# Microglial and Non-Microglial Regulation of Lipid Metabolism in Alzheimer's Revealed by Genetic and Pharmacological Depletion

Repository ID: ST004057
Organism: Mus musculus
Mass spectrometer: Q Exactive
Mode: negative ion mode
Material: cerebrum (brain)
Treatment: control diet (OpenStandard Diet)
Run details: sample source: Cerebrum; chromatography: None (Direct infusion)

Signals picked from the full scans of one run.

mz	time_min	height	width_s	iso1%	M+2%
746.970	1.54	2.3e4	4	-	-
715.000	1.54	1.5e4	10	-	-
867.505	1.54	1.5e4	8	-	-
701.529	1.54	1.5e4	3	-	-
699.978	1.54	1.5e4	9	-	-
617.369	1.54	1.5e4	4	-	-
743.540	1.54	1.4e4	3	-	-
802.956	1.54	1.3e4	7	-	-
901.541	1.54	1.2e4	5	-	-
886.938	1.54	1.0e4	3	-	-
797.439	1.54	1.0e4	3	-	-
827.941	1.59	1.6e4	4	-	-
611.283	1.59	1.3e4	4	-	-
913.578	1.60	2.0e4	8	-	-
747.495	1.60	1.8e4	16	-	-
831.593	1.60	1.2e4	3	-	-
719.398	1.60	1.2e4	3	-	-
699.477	1.60	1.1e4	4	-	-
666.274	1.60	8.3e3	4	-	-
919.835	1.60	7.7e3	5	-	-
796.510	1.60	2.7e4	4	-	-
719.466	1.60	2.6e4	4	-	-
781.531	1.60	2.4e4	11	-	-
690.386	1.60	2.3e4	4	-	-
643.289	1.60	2.2e4	4	-	-
836.576	1.60	2.2e4	9	-	-
793.499	1.60	2.2e4	9	-	-
721.962	1.60	2.1e4	4	-	-
871.531	1.60	2.1e4	13	-	-
770.425	1.60	2.1e4	4	-	-
696.335	1.60	2.0e4	10	-	-
740.383	1.60	2.0e4	6	-	-
812.443	1.60	2.0e4	8	-	-
586.322	1.60	2.0e4	9	-	-
806.527	1.60	1.9e4	7	-	-
660.551	1.60	1.9e4	3	-	-
818.579	1.60	1.9e4	19	-	-
634.323	1.60	1.8e4	8	-	-
736.438	1.60	1.8e4	12	-	-
565.518	1.60	1.8e4	9	-	-
796.985	1.60	1.8e4	15	-	-
880.607	1.60	1.8e4	8	-	-
613.300	1.60	1.7e4	8	-	-
765.431	1.60	1.6e4	23	-	-
983.810	1.60	1.5e4	7	-	-
779.575	1.60	1.5e4	9	-	-
889.559	1.60	1.5e4	4	-	-
681.354	1.60	1.4e4	6	-	-
718.401	1.60	1.3e4	5	-	-
717.525	1.60	1.3e4	7	-	-
853.576	1.60	1.3e4	5	-	-
958.790	1.61	1.1e4	7	-	-
876.584	1.62	2.5e4	8	-	-
729.561	1.62	2.0e4	10	-	-
777.561	1.62	1.6e4	5	-	-
850.569	1.62	1.3e4	5	-	-
774.999	1.63	2.1e4	9	-	-
820.947	1.63	1.7e4	7	-	-
655.549	1.63	1.5e4	12	-	-
974.550	1.63	1.2e4	5	-	-
862.234	1.65	1.7e4	7	-	-
856.506	1.65	1.3e4	8	-	-
573.328	1.65	1.1e4	3	-	-
822.540	1.66	1.9e4	8	-	-
871.947	1.66	1.7e4	10	-	-
819.515	1.66	1.6e4	21	-	-
618.330	1.66	1.6e4	13	-	-
682.444	1.66	1.5e4	6	-	-
893.534	1.67	1.3e4	6	-	-
719.398	1.68	1.1e4	3	-	-
986.931	1.69	1.7e4	5	-	-
797.488	1.69	1.6e4	7	-	-
856.928	1.69	1.6e4	10	-	-
783.978	1.69	1.4e4	4	-	-
801.545	1.69	1.2e4	6	-	-
908.535	1.69	1.1e4	3	-	-
762.999	1.70	2.8e4	7	-	-
715.000	1.70	1.8e4	3	-	-
894.941	1.70	1.5e4	19	-	-
790.937	1.71	2.0e4	9	-	-
721.962	1.71	1.9e4	4	-	-
725.936	1.71	1.7e4	8	-	-
709.941	1.71	1.6e4	12	-	-
886.938	1.71	1.6e4	5	-	-
606.377	1.71	1.5e4	5	-	-
699.978	1.71	1.4e4	5	-	-
680.954	1.71	1.4e4	3	-	-
601.360	1.71	1.2e4	5	-	-
858.926	1.71	1.2e4	3	-	-
842.503	1.71	1.2e4	4	-	-
785.992	1.71	1.1e4	5	-	-
822.526	1.71	1.0e4	4	-	-
761.949	1.72	1.6e4	5	-	-
907.531	1.73	2.1e4	12	-	-
812.578	1.73	2.0e4	23	-	-
897.208	1.73	1.6e4	7	-	-
993.925	1.73	1.5e4	9	-	-
724.945	1.73	1.3e4	3	-	-
558.291	1.73	1.3e4	7	-	-
573.328	1.73	1.2e4	8	-	-
701.529	1.73	1.1e4	5	-	-
825.930	1.73	1.1e4	4	-	-
783.476	1.73	1.1e4	6	-	-
758.969	1.74	2.0e4	16	-	-
796.483	1.74	1.9e4	5	-	-
816.529	1.74	1.6e4	12	-	-
551.209	1.74	1.6e4	10	-	-
589.185	1.74	1.6e4	7	-	-
717.524	1.74	1.5e4	5	-	-
724.430	1.74	1.3e4	5	-	-
727.526	1.74	1.2e4	10	-	-
568.276	1.74	1.2e4	3	-	-
776.556	1.74	2.1e4	18	-	-
569.308	1.77	1.2e4	6	-	-
604.324	1.78	2.2e4	7	-	-
961.936	1.78	1.5e4	17	-	-
625.942	1.78	1.3e4	3	-	-
680.954	1.78	1.2e4	2	-	-
756.934	1.78	1.2e4	4	-	-
934.940	1.79	1.9e4	4	-	-
984.822	1.79	1.1e4	6	-	-
770.530	1.79	9.8e3	4	-	-
897.208	1.81	9.8e3	4	-	-
733.413	1.81	2.6e4	19	-	-
637.539	1.81	2.4e4	5	-	-
758.468	1.81	2.3e4	25	-	-
599.319	1.81	2.0e4	9	-	-
654.289	1.81	2.0e4	6	-	-
850.569	1.81	1.9e4	9	-	-
889.558	1.81	1.8e4	8	-	-
808.568	1.81	1.8e4	2	-	-
730.545	1.81	1.7e4	12	-	-
997.825	1.81	1.7e4	9	-	-
908.638	1.81	1.7e4	5	-	-
617.369	1.81	1.7e4	8	-	-
796.541	1.81	1.6e4	5	-	-
966.849	1.81	1.5e4	13	-	-
601.360	1.81	1.5e4	3	-	-
842.503	1.81	1.3e4	4	-	-
599.362	1.81	1.3e4	3	-	-
877.624	1.82	1.4e4	6	-	-
819.515	1.86	1.2e4	2	-	-
671.463	1.87	1.1e4	2	-	-
795.570	1.87	1.0e4	3	-	-
732.433	1.87	1.0e4	5	-	-
659.275	1.88	1.2e4	4	-	-
594.288	1.88	1.0e4	4	-	-
723.454	1.88	7.8e3	4	-	-
834.566	1.88	2.7e4	3	-	-
721.962	1.88	2.0e4	3	-	-
901.542	1.88	1.8e4	8	-	-
920.940	1.88	1.5e4	4	-	-
625.942	1.88	1.3e4	7	-	-
893.535	1.88	1.3e4	4	-	-
686.518	1.88	1.3e4	6	-	-
902.932	1.89	1.7e4	19	-	-
897.208	1.89	1.7e4	9	-	-
634.323	1.89	1.6e4	5	-	-
817.500	1.89	1.3e4	5	-	-
729.561	1.90	2.0e4	20	-	-
944.541	1.91	2.0e4	12	-	-
722.338	1.91	1.8e4	7	-	-
569.308	1.91	1.7e4	7	-	-
718.401	1.91	1.2e4	6	-	-
571.163	1.91	1.2e4	4	-	-
880.505	1.92	2.8e4	7	-	-
771.978	1.92	2.6e4	8	-	-
644.957	1.92	2.6e4	8	-	-
593.285	1.92	2.6e4	10	-	-
795.514	1.92	2.5e4	10	-	-
693.441	1.92	2.5e4	10	-	-
825.452	1.92	2.5e4	7	-	-
742.384	1.92	2.5e4	9	-	-
646.360	1.92	2.5e4	10	-	-
775.933	1.92	2.4e4	8	-	-
729.542	1.92	2.2e4	47	-	-
845.607	1.92	2.2e4	7	-	-
657.484	1.92	2.2e4	13	-	-
651.405	1.92	2.2e4	10	-	-
634.335	1.92	2.2e4	27	-	-
819.515	1.92	2.1e4	6	-	-
859.471	1.92	2.1e4	8	-	-
599.362	1.92	2.0e4	8	-	-
812.442	1.92	1.9e4	13	-	-
683.305	1.92	1.8e4	6	-	-
736.438	1.92	1.8e4	8	-	-
553.255	1.92	1.7e4	25	-	-
655.549	1.92	1.6e4	17	-	-
611.283	1.92	1.6e4	14	-	-
917.852	1.92	1.6e4	8	-	-
880.607	1.92	1.6e4	7	-	-
660.551	1.92	1.5e4	8	-	-
984.819	1.92	1.5e4	6	-	-
769.532	1.92	1.3e4	9	-	-
796.985	1.93	2.7e4	8	-	-
583.229	1.93	2.7e4	7	-	-
776.556	1.93	2.5e4	9	-	-
551.209	1.93	2.5e4	10	-	-
781.531	1.93	2.5e4	7	-	-
563.118	1.93	2.5e4	8	-	-
